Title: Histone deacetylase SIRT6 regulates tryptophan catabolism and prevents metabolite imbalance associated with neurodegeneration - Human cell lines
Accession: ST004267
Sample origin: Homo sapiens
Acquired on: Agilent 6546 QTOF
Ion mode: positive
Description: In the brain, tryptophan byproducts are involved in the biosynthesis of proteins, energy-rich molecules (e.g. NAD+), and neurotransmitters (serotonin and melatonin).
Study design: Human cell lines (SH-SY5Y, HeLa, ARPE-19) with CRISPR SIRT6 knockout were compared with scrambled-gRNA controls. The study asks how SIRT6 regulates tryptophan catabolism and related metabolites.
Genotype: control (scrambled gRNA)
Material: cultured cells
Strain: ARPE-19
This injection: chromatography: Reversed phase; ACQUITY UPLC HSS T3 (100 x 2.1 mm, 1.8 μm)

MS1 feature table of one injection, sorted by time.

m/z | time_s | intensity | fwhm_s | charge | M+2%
366.877 | 154 | 3.2e4 | 5 | - | -
98.919 | 154 | 3.1e4 | 51 | - | -
190.107 | 154 | 1.8e4 | 6 | - | -
159.065 | 154 | 1.4e4 | 6 | - | -
143.068 | 156 | 7.5e4 | 6 | - | -
280.129 | 156 | 5.7e4 | 5 | - | -
368.873 | 156 | 2.3e4 | 5 | - | -
302.111 | 156 | 1.4e4 | 5 | - | -
394.065 | 157 | 8.7e4 | 5 | 1 | -
416.047 | 157 | 5.2e4 | 5 | - | -
472.239 | 157 | 3.5e4 | 8 | 1 | -
474.006 | 157 | 2.2e4 | 5 | - | -
470.138 | 157 | 1.9e4 | 5 | - | -
96.044 | 157 | 1.6e4 | 5 | - | -
388.057 | 157 | 1.4e4 | 5 | - | -
454.182 | 158 | 4.3e4 | 6 | 1 | -
382.121 | 158 | 2.5e4 | 8 | - | -
150.022 | 158 | 1.8e4 | 8 | - | -
193.986 | 158 | 1.4e4 | 6 | - | -
211.105 | 159 | 6.2e4 | 6 | - | -
184.058 | 159 | 4.9e4 | 6 | - | -
254.824 | 159 | 3.6e4 | 38 | - | -
243.074 | 159 | 2.7e4 | 5 | - | -
233.099 | 159 | 2.3e4 | 9 | - | -
162.076 | 159 | 2.3e4 | 6 | - | -
233.087 | 159 | 2.2e4 | 5 | - | -
137.071 | 159 | 1.9e4 | 46 | - | -
218.982 | 161 | 9.7e4 | 5 | - | -
198.052 | 161 | 9.5e4 | 5 | - | -
140.903 | 161 | 9.0e4 | 41 | - | -
294.154 | 161 | 6.1e4 | 5 | - | -
312.120 | 161 | 4.5e4 | 6 | - | -
181.026 | 161 | 4.4e4 | 5 | - | -
316.136 | 161 | 2.4e4 | 5 | - | -
264.014 | 161 | 1.8e4 | 51 | - | -
176.128 | 161 | 1.7e4 | 5 | - | -
233.113 | 161 | 1.7e4 | 6 | - | -
208.891 | 161 | 1.5e4 | 40 | - | -
296.089 | 161 | 1.5e4 | 5 | - | -
138.906 | 162 | 1.3e5 | 41 | - | -
269.113 | 162 | 8.0e4 | 6 | 1 | -
201.073 | 162 | 7.1e4 | 6 | - | -
256.821 | 162 | 4.5e4 | 39 | - | -
296.122 | 162 | 3.6e4 | 9 | - | -
258.818 | 162 | 2.3e4 | 39 | - | -
200.859 | 162 | 1.8e4 | 40 | - | -
148.069 | 162 | 1.4e4 | 69 | - | -
290.135 | 162 | 1.4e4 | 5 | - | -
212.091 | 162 | 1.4e4 | 5 | - | -
122.096 | 163 | 7.8e4 | 8 | - | -
198.862 | 163 | 5.3e4 | 39 | - | -
144.065 | 163 | 4.7e4 | 8 | - | -
595.930 | 163 | 4.5e4 | 51 | - | -
166.047 | 163 | 4.3e4 | 5 | - | -
291.095 | 163 | 2.7e4 | 8 | - | -
314.779 | 163 | 2.4e4 | 38 | - | -
102.055 | 163 | 2.2e4 | 273 | - | -
653.888 | 163 | 1.9e4 | 41 | - | -
312.782 | 163 | 1.8e4 | 36 | - | -
303.145 | 163 | 1.6e4 | 6 | - | -
326.145 | 164 | 9.2e4 | 6 | 1 | -
298.114 | 164 | 3.7e4 | 5 | - | -
263.096 | 164 | 3.3e4 | 6 | - | -
148.935 | 164 | 2.5e4 | 41 | - | -
206.894 | 164 | 2.4e4 | 40 | - | -
320.095 | 164 | 1.7e4 | 5 | - | -
316.776 | 164 | 1.6e4 | 38 | - | -
82.945 | 166 | 1.2e5 | 49 | - | -
196.865 | 166 | 5.8e4 | 39 | - | -
80.954 | 166 | 1.7e4 | 48 | - | -
372.738 | 166 | 1.6e4 | 39 | - | -
271.075 | 167 | 6.4e4 | 14 | 1 | -
352.111 | 167 | 2.4e4 | 10 | - | -
226.069 | 167 | 1.8e4 | 6 | - | -
294.217 | 167 | 1.4e4 | 5 | - | -
169.047 | 168 | 2.9e4 | 6 | - | -
505.973 | 168 | 2.2e4 | 84 | - | -
142.900 | 168 | 1.6e4 | 41 | - | -
195.112 | 168 | 1.5e4 | 6 | - | -
573.948 | 169 | 6.8e4 | 53 | - | -
240.084 | 169 | 4.9e4 | 6 | - | -
200.092 | 169 | 1.5e4 | 5 | - | -
232.108 | 171 | 1.4e5 | 6 | 1 | -
241.079 | 171 | 6.8e4 | 6 | - | -
332.121 | 171 | 6.3e4 | 6 | 1 | -
151.035 | 171 | 2.5e4 | 53 | - | -
157.047 | 171 | 2.0e4 | 5 | - | -
354.103 | 171 | 1.6e4 | 6 | - | -
297.082 | 171 | 1.4e4 | 9 | - | -
294.144 | 172 | 6.3e4 | 6 | - | -
275.100 | 172 | 3.9e4 | 8 | - | -
372.083 | 172 | 3.6e4 | 6 | - | -
175.086 | 172 | 3.3e4 | 8 | - | -
239.137 | 172 | 1.9e4 | 5 | - | -
625.004 | 172 | 1.7e4 | 83 | - | -
385.218 | 172 | 1.7e4 | 6 | - | -
294.181 | 172 | 1.6e4 | 8 | - | -
172.042 | 173 | 3.5e4 | 8 | - | -
149.019 | 173 | 2.1e4 | 6 | - | -
640.854 | 173 | 1.9e4 | 43 | - | -
